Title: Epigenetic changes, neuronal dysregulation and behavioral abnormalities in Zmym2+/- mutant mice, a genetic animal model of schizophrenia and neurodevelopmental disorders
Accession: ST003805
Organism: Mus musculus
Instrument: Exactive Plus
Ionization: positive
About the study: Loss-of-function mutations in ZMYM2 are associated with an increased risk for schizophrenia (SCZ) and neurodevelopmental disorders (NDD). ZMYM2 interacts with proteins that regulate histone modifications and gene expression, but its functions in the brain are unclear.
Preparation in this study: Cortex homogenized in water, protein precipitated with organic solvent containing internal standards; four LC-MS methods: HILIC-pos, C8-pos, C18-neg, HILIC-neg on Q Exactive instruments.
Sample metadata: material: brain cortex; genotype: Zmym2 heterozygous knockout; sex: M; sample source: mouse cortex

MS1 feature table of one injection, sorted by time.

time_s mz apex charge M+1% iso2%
361 433.329 1.2e5 - - -
362 551.252 2.0e5 - - -
362 712.576 1.3e5 - - -
362 429.376 7.5e4 - - -
362 327.008 7.5e4 - - -
362 425.362 5.4e5 1 26 -
362 447.345 2.6e5 - - -
362 407.352 2.5e5 1 38 -
362 428.373 1.5e5 - - -
362 407.293 8.6e4 - - -
362 527.450 8.0e4 - - -
362 456.404 2.8e5 1 46 -
362 297.242 7.4e4 - - -
362 711.574 2.1e5 - - -
362 680.545 7.4e4 - - -
363 781.631 1.4e5 - - -
363 401.341 4.4e5 1 28 -
363 596.385 1.8e5 - - -
363 743.543 1.0e5 - - -
364 448.348 7.5e4 - - -
364 397.367 7.9e4 - - -
364 423.323 7.8e4 - - -
365 436.400 7.2e4 - - -
365 300.290 8.1e4 - - -
365 348.347 8.0e4 - - -
366 331.321 1.1e5 - - -
366 395.314 7.4e4 - - -
366 342.336 7.2e4 - - -
367 771.574 5.3e5 1 49 13
367 416.373 1.7e5 - - -
367 490.389 7.8e4 - - -
367 279.159 2.9e5 1 20 -
368 449.337 4.4e5 1 26 7
368 429.240 3.1e5 1 27 -
368 803.543 7.7e4 - - -
368 626.349 2.4e5 1 38 -
368 394.295 1.2e5 - - -
369 458.347 1.5e5 - - -
369 457.293 8.6e4 1 42 -
369 374.327 7.5e4 - - -
369 409.293 8.1e4 - - -
369 358.308 4.7e5 - - -
369 367.368 1.4e5 1 32 -
369 379.282 7.7e4 - - -
370 497.420 1.2e5 - - -
370 421.333 7.3e4 - - -
370 413.362 9.1e4 - - -
370 552.403 1.7e5 1 36 -
372 367.319 8.4e4 - - -
373 385.235 2.4e5 - - -
373 429.368 7.9e4 1 34 -
373 566.349 1.1e5 - - -
374 388.342 5.3e5 1 26 -
374 356.352 1.0e5 - - -
374 259.190 1.1e5 - - -
374 354.270 2.6e5 - - -
375 401.341 1.4e5 - - -
375 351.287 1.5e5 - - -
375 369.351 1.2e5 1 32 -
375 369.240 8.2e4 - - -
376 324.326 8.6e4 - - -
376 383.316 8.5e4 - - -
376 337.271 7.9e4 - - -
378 395.313 4.9e5 1 25 -
378 373.332 1.1e5 - - -
379 353.304 7.2e4 - - -
379 236.084 7.2e4 - - -
380 464.386 1.2e5 - - -
380 312.326 1.1e5 1 22 -
380 548.426 9.8e4 - - -
380 422.397 8.6e4 - - -
380 427.355 1.3e5 1 28 -
380 383.352 1.2e5 - - -
380 467.386 1.1e5 - - -
381 437.339 1.1e5 1 37 -
382 439.378 4.3e5 1 27 -
382 470.420 2.4e5 1 29 -
382 427.282 1.0e5 1 33 -
382 461.360 3.0e5 1 23 -
382 405.300 2.7e5 - - -
382 554.478 1.6e5 - - -
382 421.367 1.4e5 1 32 -
382 405.228 8.7e4 - - -
382 414.394 7.4e4 - - -
382 323.226 2.0e5 1 22 16
382 355.252 1.0e5 - - -
382 397.230 1.0e5 - - -
382 451.377 7.4e4 - - -
383 329.242 2.0e5 1 21 -
383 383.247 1.6e5 1 25 -
383 519.402 1.2e5 1 29 -
383 459.200 8.0e4 - - -
383 607.497 7.7e4 - - -
383 629.478 7.6e4 - - -
383 391.213 1.7e5 1 25 -
383 408.203 1.1e5 - - -
383 533.418 8.7e4 - - -
383 473.216 7.4e4 - - -
383 406.303 7.2e4 - - -
383 484.472 8.5e4 1 45 -
